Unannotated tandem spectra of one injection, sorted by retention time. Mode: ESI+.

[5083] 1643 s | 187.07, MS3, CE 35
(57.80,0.011)
(84.03,0.032)
(86.04,0.092)
(100.91,0.646)
(109.38,0.016)
(119.04,0.097)
(125.93,0.076)
(141.98,0.306)
(142.98,1.000)
(152.15,0.011)
(169.10,0.190)

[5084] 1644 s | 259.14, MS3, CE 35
(109.98,0.038)
(192.08,0.058)
(215.16,0.375)
(231.15,1.000)

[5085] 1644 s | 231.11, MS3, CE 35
(109.83,0.012)
(145.00,0.013)
(160.13,0.558)
(172.20,0.058)
(186.15,0.033)
(196.11,0.046)
(213.10,0.896)
(214.14,1.000)

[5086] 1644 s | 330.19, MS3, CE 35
(101.99,0.021)
(200.93,0.022)
(215.16,0.127)
(223.22,0.017)
(225.33,0.014)
(229.04,0.017)
(239.05,0.031)
(245.14,0.351)
(284.02,0.013)
(295.16,0.090)
(312.20,1.000)
(313.20,0.341)
(320.61,0.046)
(324.43,0.022)

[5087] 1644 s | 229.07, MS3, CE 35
(201.11,1.000)

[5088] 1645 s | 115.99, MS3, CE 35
(69.84,1.000)

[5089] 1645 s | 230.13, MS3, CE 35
(86.24,0.020)
(102.38,0.023)
(182.14,1.000)
(187.16,0.034)
(188.20,0.110)
(201.74,0.014)
(212.14,0.027)
(213.06,0.088)

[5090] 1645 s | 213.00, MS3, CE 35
(151.29,0.011)
(185.08,1.000)

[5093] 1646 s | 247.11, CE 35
(103.90,0.299)
(116.01,1.000)
(131.83,0.030)
(181.12,0.061)
(182.09,0.062)
(183.20,0.015)
(186.99,0.010)
(199.14,0.163)
(201.04,0.093)
(210.93,0.067)
(212.12,0.047)
(218.21,0.022)
(218.95,0.022)
(229.00,0.537)
(230.14,0.534)

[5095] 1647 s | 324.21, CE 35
(212.13,0.018)
(268.18,1.000)

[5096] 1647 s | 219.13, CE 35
(56.77,0.022)
(89.97,0.050)
(131.89,0.053)
(133.06,0.194)
(173.10,0.051)
(174.08,0.461)
(184.28,0.012)
(196.35,0.018)
(202.05,1.000)
(208.94,0.030)
(211.12,0.011)

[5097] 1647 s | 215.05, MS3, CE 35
(131.82,0.101)
(145.09,0.020)
(156.83,0.016)
(169.05,0.079)
(171.95,0.133)
(187.08,1.000)
(196.83,0.068)

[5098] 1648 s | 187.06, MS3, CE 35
(85.88,0.141)
(100.96,0.851)
(119.09,0.021)
(125.87,0.055)
(141.99,0.467)
(142.97,1.000)
(169.13,0.028)

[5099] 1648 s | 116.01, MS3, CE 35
(69.96,1.000)

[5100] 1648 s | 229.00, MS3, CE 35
(114.95,0.013)
(117.39,0.025)
(130.05,0.034)
(131.25,0.012)
(163.04,0.028)
(181.02,0.583)
(182.84,0.076)
(187.05,0.145)
(193.13,0.023)
(201.02,0.219)
(210.94,0.196)
(212.07,1.000)

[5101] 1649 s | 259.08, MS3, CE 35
(183.98,0.038)
(192.01,0.077)
(195.02,0.011)
(215.20,0.471)
(222.98,0.011)
(229.17,0.057)
(231.07,1.000)
(241.14,0.020)

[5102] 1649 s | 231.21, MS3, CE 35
(83.08,0.014)
(148.97,0.030)
(160.00,0.393)
(171.97,0.028)
(173.10,0.017)
(186.04,0.053)
(197.12,0.027)
(204.02,0.025)
(213.09,1.000)
(214.11,0.679)

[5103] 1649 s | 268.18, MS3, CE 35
(183.92,0.010)
(212.13,1.000)
(252.14,0.070)

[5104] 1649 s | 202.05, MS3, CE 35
(86.98,0.038)
(141.83,0.022)
(155.99,0.130)
(166.02,0.022)
(173.02,0.147)
(174.11,1.000)
(183.99,0.233)

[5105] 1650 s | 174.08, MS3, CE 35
(61.09,0.026)
(72.90,0.012)
(85.97,0.096)
(86.95,1.000)
(87.96,0.750)
(128.16,0.051)
(129.05,0.430)
(143.42,0.089)
(144.15,0.172)
(156.07,0.034)
(157.13,0.052)

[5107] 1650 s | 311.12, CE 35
(136.10,0.024)
(164.91,0.168)
(182.05,1.000)
(248.08,0.033)
(274.91,0.013)
(293.21,0.058)
(294.13,0.054)

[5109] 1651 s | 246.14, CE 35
(132.15,0.014)
(199.98,0.051)
(211.12,0.068)
(212.11,0.030)
(228.02,0.801)
(228.99,1.000)

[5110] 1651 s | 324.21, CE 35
(212.02,0.037)
(268.21,1.000)

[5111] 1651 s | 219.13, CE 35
(89.89,0.029)
(132.01,0.136)
(133.05,0.202)
(173.05,0.139)
(174.05,0.562)
(184.08,0.049)
(201.14,0.126)
(202.01,1.000)

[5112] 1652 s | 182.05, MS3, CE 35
(135.95,0.183)
(165.00,1.000)

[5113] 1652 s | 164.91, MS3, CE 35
(97.75,0.011)
(118.96,0.119)
(122.92,0.105)
(147.00,1.000)

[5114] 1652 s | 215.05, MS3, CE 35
(65.97,0.026)
(132.16,0.085)
(170.78,0.172)
(171.82,0.035)
(187.13,1.000)
(197.12,0.082)

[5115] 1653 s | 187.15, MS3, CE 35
(74.85,0.017)
(86.07,0.217)
(100.87,0.775)
(118.86,0.108)
(125.96,0.132)
(142.16,0.597)
(143.05,1.000)
(158.88,0.064)
(168.88,0.222)
(170.12,0.038)

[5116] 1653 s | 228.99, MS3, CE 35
(141.12,0.011)
(168.78,0.045)
(182.99,0.050)
(187.08,0.370)
(201.14,0.075)
(210.75,0.134)
(212.08,1.000)

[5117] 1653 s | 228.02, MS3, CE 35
(182.44,0.029)
(200.18,0.487)
(211.14,1.000)

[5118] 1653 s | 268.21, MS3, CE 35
(212.05,1.000)
(252.06,0.073)

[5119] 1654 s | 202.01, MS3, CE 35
(99.98,0.042)
(141.85,0.033)
(156.11,0.119)
(173.03,0.126)
(174.00,1.000)
(184.00,0.232)
(184.84,0.017)

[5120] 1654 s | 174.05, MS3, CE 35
(72.06,0.049)
(85.98,0.036)
(86.99,1.000)
(87.89,0.421)
(117.16,0.105)
(118.10,0.019)
(123.81,0.021)
(127.99,0.069)
(129.06,0.605)
(144.10,0.144)
(155.77,0.030)

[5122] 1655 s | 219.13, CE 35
(132.00,0.376)
(173.02,0.685)
(200.98,1.000)

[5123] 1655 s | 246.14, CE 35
(132.06,0.016)
(200.10,0.094)
(211.02,0.068)
(212.14,0.012)
(228.04,0.732)
(229.02,1.000)

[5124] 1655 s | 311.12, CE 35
(136.04,0.047)
(165.02,0.180)
(182.06,1.000)
(248.14,0.021)
(293.11,0.019)
(294.13,0.121)
(304.62,0.011)

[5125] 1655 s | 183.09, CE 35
(68.98,0.014)
(110.86,0.014)
(128.96,0.107)
(141.96,0.083)
(146.81,0.477)
(164.92,1.000)

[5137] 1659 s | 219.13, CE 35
(132.00,0.400)
(173.12,0.700)
(201.02,1.000)

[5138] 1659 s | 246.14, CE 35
(132.01,0.014)
(200.09,0.087)
(211.02,0.069)
(212.02,0.013)
(228.04,0.710)
(229.00,1.000)

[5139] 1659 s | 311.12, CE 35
(135.94,0.047)
(164.97,0.183)
(181.98,1.000)
(247.99,0.017)
(275.06,0.017)
(293.24,0.031)
(294.20,0.065)

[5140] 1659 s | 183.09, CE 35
(68.95,0.011)
(110.90,0.010)
(128.94,0.112)
(141.78,0.064)
(146.87,0.433)
(164.95,1.000)
(166.10,0.016)

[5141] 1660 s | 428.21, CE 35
(257.28,0.113)
(312.00,0.154)
(340.12,0.396)
(357.03,0.084)
(367.42,0.116)
(375.08,0.107)
(383.71,0.102)
(385.27,1.000)
(399.31,0.244)
(403.20,0.079)
(410.55,0.207)
(411.77,0.066)
(415.87,0.251)
(416.72,0.097)
(418.22,0.119)
(419.23,0.974)
(420.07,0.176)
(420.69,0.127)

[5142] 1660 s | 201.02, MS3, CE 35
(86.04,0.023)
(155.05,0.080)
(172.24,0.131)
(173.10,1.000)
(182.93,0.014)

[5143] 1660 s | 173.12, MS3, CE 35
(69.95,0.037)
(85.94,0.330)
(86.97,1.000)
(117.05,0.012)
(125.83,0.015)
(127.99,0.727)
(143.06,0.133)
(155.09,0.035)
(156.06,0.056)

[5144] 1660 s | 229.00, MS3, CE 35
(169.00,0.045)
(182.97,0.069)
(187.05,0.350)
(201.07,0.033)
(210.84,0.155)
(212.06,1.000)

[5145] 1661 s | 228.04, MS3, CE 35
(182.38,0.016)
(183.17,0.023)
(200.00,0.589)
(211.04,1.000)

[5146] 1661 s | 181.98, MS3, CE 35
(136.04,0.175)
(165.06,1.000)

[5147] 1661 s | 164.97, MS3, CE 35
(118.98,0.148)
(120.96,0.044)
(122.27,0.012)
(122.99,0.177)
(146.92,1.000)

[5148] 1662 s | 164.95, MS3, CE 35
(68.99,0.020)
(98.79,0.027)
(101.16,0.022)
(128.91,0.323)
(146.92,1.000)

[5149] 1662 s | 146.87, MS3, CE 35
(68.92,1.000)
(84.83,0.021)
(111.00,0.161)
(128.94,0.384)

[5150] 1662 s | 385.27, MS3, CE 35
(266.18,0.110)
(367.34,1.000)
(368.24,0.768)

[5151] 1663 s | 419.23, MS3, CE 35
(257.15,0.356)
(311.29,0.494)
(339.90,0.126)
(410.29,1.000)

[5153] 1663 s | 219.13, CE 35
(132.02,0.379)
(173.02,0.815)
(201.03,1.000)

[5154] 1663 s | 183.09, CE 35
(68.99,0.012)
(110.91,0.016)
(128.91,0.092)
(141.91,0.092)
(146.93,0.469)
(164.97,1.000)

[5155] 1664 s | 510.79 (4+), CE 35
(432.04,0.162)
(438.02,1.000)
(443.82,0.196)
(482.44,0.124)
(496.29,0.237)
(497.71,0.144)
(498.77,0.112)
(502.13,0.233)
(536.60,0.274)
(586.12,0.185)
(601.10,0.204)
(712.43,0.328)
(713.57,0.156)
(714.58,0.111)
(1863.88,0.755)
(1994.83,0.122)
(1995.82,0.097)
(1999.87,0.178)

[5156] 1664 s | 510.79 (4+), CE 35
(418.40,0.109)
(438.09,0.785)
(443.84,0.135)
(495.87,0.131)
(496.65,0.117)
(502.17,0.101)
(536.47,0.163)
(586.11,0.113)
(601.24,0.122)
(712.48,0.185)
(713.45,0.096)
(1932.90,0.190)
(1934.58,0.097)
(1965.41,0.192)
(1969.30,1.000)
(1980.19,0.328)
(1981.25,0.122)
(1992.18,0.360)

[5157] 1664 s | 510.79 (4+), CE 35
(418.32,0.100)
(432.34,0.085)
(438.18,1.000)
(443.96,0.190)
(496.30,0.114)
(498.29,0.077)
(502.27,0.151)
(536.31,0.132)
(537.03,0.075)
(586.10,0.170)
(601.15,0.193)
(665.10,0.084)
(712.43,0.219)
(713.54,0.109)
(1960.59,0.102)
(1971.74,0.172)
(1990.52,0.133)
(1999.54,0.351)

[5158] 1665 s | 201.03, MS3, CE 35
(85.83,0.027)
(127.96,0.014)
(155.00,0.057)
(156.14,0.011)
(172.94,1.000)
(182.97,0.021)

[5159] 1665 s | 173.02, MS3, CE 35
(59.56,0.037)
(69.83,0.026)
(85.87,0.327)
(86.94,1.000)
(88.66,0.019)
(99.85,0.013)
(117.02,0.038)
(128.04,0.729)
(143.12,0.030)
(154.93,0.084)
(156.05,0.085)

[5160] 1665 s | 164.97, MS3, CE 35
(98.86,0.013)
(129.04,0.159)
(146.87,1.000)

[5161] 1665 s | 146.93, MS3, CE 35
(68.91,1.000)
(98.92,0.089)
(110.96,0.206)
(129.10,0.171)

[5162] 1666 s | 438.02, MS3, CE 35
(321.41,0.217)
(327.26,0.196)
(352.24,0.208)
(382.26,0.438)
(383.00,0.326)
(391.46,0.399)
(403.83,0.159)
(407.13,0.754)
(412.47,0.330)
(413.47,0.222)
(417.09,0.251)
(418.56,1.000)
(419.37,0.363)
(425.35,0.157)
(426.02,0.217)
(426.92,0.270)
(431.73,0.951)
(432.66,0.463)

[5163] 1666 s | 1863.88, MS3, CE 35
(1713.42,0.294)
(1752.49,0.012)
(1809.98,1.000)
(1824.28,0.025)
(1855.93,0.078)

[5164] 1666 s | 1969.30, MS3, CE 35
(1731.61,0.462)
(1781.34,0.224)
(1792.49,0.753)
(1829.02,0.782)
(1836.17,0.636)
(1872.22,0.282)
(1887.30,0.366)
(1892.88,0.309)
(1898.50,0.467)
(1922.90,0.195)
(1936.68,0.832)
(1939.58,0.939)
(1946.17,1.000)
(1949.66,0.390)
(1950.57,0.212)
(1952.13,0.392)
(1955.04,0.548)
(1959.23,0.191)

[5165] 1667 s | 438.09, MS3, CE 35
(318.67,0.164)
(321.38,0.101)
(352.51,0.183)
(358.28,0.290)
(383.12,0.079)
(391.43,0.208)
(396.03,0.082)
(407.12,0.086)
(412.31,0.154)
(413.41,0.132)
(416.32,0.161)
(417.57,0.293)
(418.96,0.218)
(420.58,0.163)
(421.45,0.111)
(424.17,0.121)
(426.08,0.513)
(432.16,1.000)

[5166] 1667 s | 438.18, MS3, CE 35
(271.24,0.196)
(310.56,0.142)
(319.03,0.151)
(327.23,0.141)
(327.83,0.173)
(352.41,0.634)
(358.11,0.475)
(358.80,0.145)
(373.42,0.196)
(382.39,0.351)
(391.42,0.284)
(417.11,0.230)
(418.18,1.000)
(419.06,0.308)
(421.80,0.137)
(426.50,0.486)
(427.11,0.140)
(432.11,0.966)

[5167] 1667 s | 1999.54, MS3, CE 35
(1821.89,0.044)
(1849.06,0.048)
(1850.44,0.145)
(1919.08,0.102)
(1927.02,0.040)
(1931.50,0.072)
(1947.93,0.062)
(1948.99,0.041)
(1963.41,0.319)
(1965.14,0.046)
(1966.56,0.141)
(1967.40,0.038)
(1986.73,0.050)
(1987.64,0.166)
(1989.73,1.000)
(1990.54,0.049)
(1997.80,0.069)
(1999.19,0.635)

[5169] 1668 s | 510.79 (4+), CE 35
(438.18,1.000)
(444.12,0.217)
(496.41,0.125)
(502.35,0.213)
(536.38,0.148)
(537.05,0.102)
(585.97,0.129)
(601.27,0.162)
(665.23,0.106)
(712.52,0.212)
(713.62,0.094)
(1913.06,0.196)
(1924.14,0.470)
(1973.84,0.117)
(1989.48,0.114)
(1990.66,0.109)
(1992.97,0.142)
(1995.76,0.116)

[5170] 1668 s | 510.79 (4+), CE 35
(358.13,0.105)
(437.91,1.000)
(438.51,0.400)
(443.71,0.212)
(492.10,0.124)
(496.41,0.168)
(498.47,0.137)
(502.12,0.141)
(536.79,0.179)
(542.16,0.096)
(601.07,0.184)
(665.26,0.091)
(712.40,0.295)
(713.58,0.150)
(1952.53,0.101)
(1966.52,0.090)
(1979.69,0.103)
(1980.72,0.108)

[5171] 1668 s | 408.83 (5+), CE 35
(358.15,0.647)
(397.16,0.294)
(398.34,0.137)
(400.30,0.125)
(402.11,0.579)
(435.25,0.198)
(439.75,0.153)
(443.79,0.100)
(474.41,0.659)
(476.23,0.099)
(478.77,0.426)
(482.40,0.467)
(496.22,0.261)
(515.86,1.000)
(516.67,0.125)
(580.12,0.096)
(1929.09,0.411)
(1933.19,0.124)

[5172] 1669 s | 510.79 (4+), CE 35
(438.12,1.000)
(443.90,0.122)
(472.54,0.078)
(482.33,0.103)
(492.64,0.088)
(496.26,0.114)
(498.33,0.076)
(499.29,0.113)
(502.52,0.177)
(536.61,0.167)
(586.09,0.162)
(600.96,0.123)
(601.67,0.100)
(665.30,0.106)
(712.48,0.275)
(713.51,0.124)
(722.76,0.088)
(1977.28,0.095)

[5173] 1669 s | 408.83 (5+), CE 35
(358.09,0.647)
(387.18,0.116)
(397.14,0.293)
(400.79,0.082)
(401.95,0.453)
(435.41,0.168)
(439.80,0.095)
(474.31,0.678)
(476.49,0.203)
(478.83,0.560)
(482.23,0.510)
(496.26,0.266)
(516.00,1.000)
(1937.47,0.168)
(1953.04,0.146)
(1984.97,0.256)
(1989.60,0.096)
(1996.26,0.114)

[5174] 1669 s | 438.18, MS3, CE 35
(240.25,0.119)
(262.89,0.136)
(321.26,0.102)
(322.00,0.113)
(327.30,0.259)
(373.34,0.108)
(382.84,0.359)
(391.32,0.070)
(394.79,0.140)
(398.25,0.090)
(413.10,0.187)
(417.56,0.255)
(419.24,0.490)
(419.87,0.086)
(424.73,0.071)
(426.41,0.318)
(431.97,1.000)
(432.74,0.325)

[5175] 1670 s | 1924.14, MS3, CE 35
(1671.66,0.048)
(1713.03,0.047)
(1751.11,0.079)
(1781.78,0.045)
(1808.51,0.028)
(1811.38,0.347)
(1821.54,0.081)
(1827.23,0.068)
(1828.02,0.090)
(1845.09,0.030)
(1855.94,0.053)
(1875.38,0.047)
(1885.68,0.067)
(1889.06,0.082)
(1891.04,1.000)
(1891.68,0.060)
(1914.88,0.060)
(1922.18,0.048)

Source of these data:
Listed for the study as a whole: food metagenome, blank sample
MS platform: LTQ-FT (Thermo Fisher Scientific)
Run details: organism: food metagenome; food: Pork hum
Data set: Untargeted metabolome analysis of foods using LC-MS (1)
